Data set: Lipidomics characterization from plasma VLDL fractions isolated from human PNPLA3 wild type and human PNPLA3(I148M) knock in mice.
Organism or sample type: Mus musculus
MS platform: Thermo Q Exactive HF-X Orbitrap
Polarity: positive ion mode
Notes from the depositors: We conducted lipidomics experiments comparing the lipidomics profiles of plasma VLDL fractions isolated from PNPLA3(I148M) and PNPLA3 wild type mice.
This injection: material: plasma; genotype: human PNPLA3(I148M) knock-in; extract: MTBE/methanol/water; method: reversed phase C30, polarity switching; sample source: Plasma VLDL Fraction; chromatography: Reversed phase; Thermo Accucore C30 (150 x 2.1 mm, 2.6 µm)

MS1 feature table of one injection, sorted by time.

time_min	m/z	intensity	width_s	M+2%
20.66	908.7712	7.9e5	7	-
20.66	272.1549	2.8e5	203	-
20.66	979.8145	2.7e5	3	-
20.66	989.8255	2.6e5	4	-
20.66	327.1777	2.1e5	17	-
20.66	232.1545	2.0e5	7	-
20.66	230.9492	2.0e5	7	-
20.66	281.1597	1.9e5	7	-
20.66	283.1872	1.9e5	8	-
20.66	309.2032	1.6e5	6	-
20.66	321.2644	1.4e5	10	-
20.67	794.7226	7.2e5	7	-
20.67	224.1877	4.3e5	6	-
20.67	963.8141	3.4e5	5	-
20.67	224.1947	3.1e5	6	-
20.67	224.4387	2.7e5	8	-
20.67	294.1553	2.3e5	33	-
20.67	469.3935	1.8e5	22	-
20.67	369.2979	1.8e5	11	-
20.67	937.8002	1.6e5	10	-
20.69	917.7011	4.6e5	7	-
20.69	661.6615	3.5e5	58	-
20.69	226.1299	2.5e5	105	-
20.69	952.8021	2.3e5	5	-
20.69	265.1329	1.9e5	8	-
20.69	240.1532	1.7e5	5	-
20.70	883.7596	2.9e5	3	-
20.70	287.1467	2.7e5	89	-
20.70	978.7614	2.4e5	14	-
20.70	309.2279	2.3e5	136	-
20.72	453.3254	3.1e5	16	-
20.73	996.8008	3.4e5	6	-
20.73	960.8021	3.4e5	9	-
20.73	719.6511	2.2e5	18	-
20.75	265.2022	2.1e5	46	-
20.75	311.1828	1.9e5	83	-
20.75	313.1985	1.9e5	7	-
20.75	340.3323	1.7e5	7	-
20.75	745.7534	1.7e5	6	-
20.76	700.6075	7.9e5	9	-
20.76	739.6066	5.3e5	7	-
20.76	746.6607	4.4e5	26	-
20.76	717.6147	3.3e5	57	-
20.76	354.3367	3.1e5	33	-
20.76	867.6853	3.1e5	4	-
20.76	211.6843	3.0e5	6	-
20.76	573.4882	2.7e5	4	-
20.76	313.1619	2.5e5	30	-
20.76	211.9407	1.6e5	3	-
20.77	751.5183	6.9e5	137	-
20.77	825.6953	5.5e5	6	-
20.77	392.3135	4.5e5	28	-
20.77	315.1776	3.6e5	314	-
20.77	255.0750	3.2e5	105	-
20.77	759.6738	3.0e5	82	-
20.77	891.7784	2.8e5	6	-
20.77	295.2491	2.3e5	27	-
20.77	291.2538	2.3e5	18	-
20.77	211.6902	2.2e5	4	-
20.77	430.3644	1.9e5	8	-
20.79	601.5197	3.8e5	7	-
20.79	229.1660	2.7e5	16	-
20.79	309.1304	2.6e5	9	-
20.79	662.6651	2.3e5	16	-
20.79	360.1805	2.2e5	17	-
20.80	965.8293	6.4e5	9	-
20.80	1055.8963	3.8e5	4	-
20.80	954.8134	3.8e5	8	-
20.80	224.9491	3.6e5	5	-
20.80	269.0647	3.4e5	94	-
20.80	953.8187	3.3e5	10	-
20.80	573.9008	3.2e5	9	-
20.80	231.1593	3.2e5	130	-
20.80	667.6630	2.8e5	10	-
20.80	241.1295	2.8e5	70	-
20.80	268.1397	2.1e5	11	-
20.80	496.3847	2.1e5	5	-
20.80	269.1606	2.1e5	26	-
20.80	726.6110	2.0e5	22	-
20.80	384.3473	2.0e5	18	-
20.82	575.5035	7.2e5	5	-
20.82	224.6984	5.8e5	6	-
20.82	599.5041	4.9e5	7	-
20.82	224.9386	4.0e5	23	-
20.82	212.1588	3.9e5	31	-
20.82	752.5216	3.6e5	93	-
20.82	665.5997	3.4e5	18	-
20.82	785.6886	2.9e5	63	-
20.82	549.5365	2.4e5	6	-
20.82	571.4614	2.2e5	17	-
20.82	278.2689	1.9e5	7	-
20.82	837.5929	1.9e5	7	-
20.83	227.1139	7.9e5	284	-
20.83	927.8084	7.6e5	10	-
20.83	224.9420	7.5e5	6	-
20.83	218.4453	6.7e5	5	-
20.83	1029.8822	6.5e5	6	-
20.83	774.6922	5.6e5	93	-
20.83	339.0516	3.6e5	47	-
20.83	600.5076	3.5e5	4	-
20.83	280.0967	3.3e5	33	-
20.83	991.7691	3.1e5	6	-
20.83	968.8837	3.0e5	30	-
20.83	246.1205	2.5e5	61	-
20.83	202.1382	2.5e5	25	-
20.83	205.0748	2.3e5	5	-
20.83	438.2276	1.9e5	9	-
20.83	339.1775	1.8e5	6	-
20.83	228.1457	1.6e5	6	-
20.85	928.8003	7.7e5	6	-
20.85	213.0982	4.2e5	17	-
20.85	913.7980	3.2e5	10	-
20.85	279.1065	3.0e5	150	-
20.85	675.6590	2.8e5	21	-
20.85	207.1492	2.5e5	16	-
20.85	248.1869	2.4e5	17	-
20.85	313.1168	2.2e5	139	-
20.85	307.2491	2.2e5	129	-
20.85	219.1451	2.1e5	21	-
20.85	644.4949	1.7e5	8	-
20.86	244.1406	2.7e5	76	-
20.86	240.1707	2.6e5	25	-
20.86	702.5363	2.4e5	12	-
20.86	321.2646	2.0e5	6	-
20.86	217.1202	2.0e5	14	-
20.86	766.7187	1.8e5	8	-
20.88	227.1003	3.8e5	124	-
20.88	584.4737	3.2e5	23	-
20.88	276.1193	2.8e5	15	-
20.88	390.2980	2.3e5	121	-
20.88	341.1937	1.9e5	8	-
20.88	286.2378	1.8e5	9	-
20.88	265.2022	1.7e5	8	-
20.88	373.1834	1.7e5	10	-
20.89	277.2386	4.4e5	158	-
20.89	299.1826	4.0e5	397	-
20.89	237.1957	3.2e5	9	-
20.89	1001.8336	2.5e5	13	-
20.89	237.4465	1.9e5	4	-
20.89	432.2381	1.7e5	10	-
20.89	313.1983	1.7e5	8	-
20.90	705.5867	4.1e5	8	-
20.90	254.1246	3.2e5	188	-
20.90	1071.9407	2.6e5	12	-
20.90	991.8383	2.5e5	4	-
20.90	327.1777	2.0e5	4	-
20.90	283.1874	1.9e5	20	-
20.90	248.1243	1.9e5	13	-
20.90	577.5681	1.9e5	3	-
20.90	313.9961	1.8e5	7	-
20.90	245.1358	1.6e5	10	-
20.90	743.6777	1.6e5	11	-
20.92	815.7829	5.9e5	5	-
20.92	717.6143	2.7e5	15	-
20.92	836.7636	2.5e5	4	-
20.92	210.1602	2.2e5	13	-
20.92	425.3664	2.2e5	19	-
20.92	279.1442	1.5e5	12	-
20.93	230.6914	5.8e5	5	-
20.93	943.7194	5.5e5	6	41
20.93	230.9422	4.3e5	5	-
20.93	230.6987	3.9e5	5	-
20.93	230.9493	3.0e5	4	-
20.93	739.5736	2.9e5	17	-
20.93	279.1815	2.7e5	19	-
20.93	325.1984	2.7e5	36	-
20.93	725.6884	2.5e5	93	-
20.93	409.1983	2.1e5	12	-
20.93	323.1454	1.8e5	11	-
20.93	745.7546	1.6e5	9	-
20.95	808.7401	3.3e5	13	-
20.95	715.6064	3.1e5	7	-
20.95	809.7437	2.9e5	8	-
20.95	235.1302	2.8e5	107	-
20.95	542.4265	2.5e5	11	-
20.95	381.1497	2.5e5	13	-
20.95	345.1885	2.4e5	17	-
20.95	257.1608	2.3e5	32	-
20.95	325.1617	2.3e5	18	-
20.95	225.2073	2.0e5	6	-
20.95	331.2090	2.0e5	13	-
20.95	739.7046	2.0e5	5	-
20.95	669.6288	1.9e5	6	-
20.95	385.2925	1.8e5	8	-
20.95	340.3322	1.7e5	12	-
20.95	221.1759	1.7e5	15	-
20.95	281.2336	1.7e5	7	-
20.96	986.8921	3.4e5	14	-
20.96	283.0804	2.8e5	158	-
20.96	207.0854	2.8e5	161	-
20.96	287.1467	2.1e5	12	-
20.96	301.1263	2.0e5	10	-
20.96	432.2803	1.8e5	8	-
20.96	297.1670	1.8e5	11	-
20.96	782.7236	1.6e5	4	-
20.98	967.8074	6.2e5	5	-
20.98	266.1728	2.8e5	12	-
20.98	957.8230	2.7e5	3	-
20.98	1045.8558	1.8e5	5	-
20.98	255.1451	1.5e5	8	-
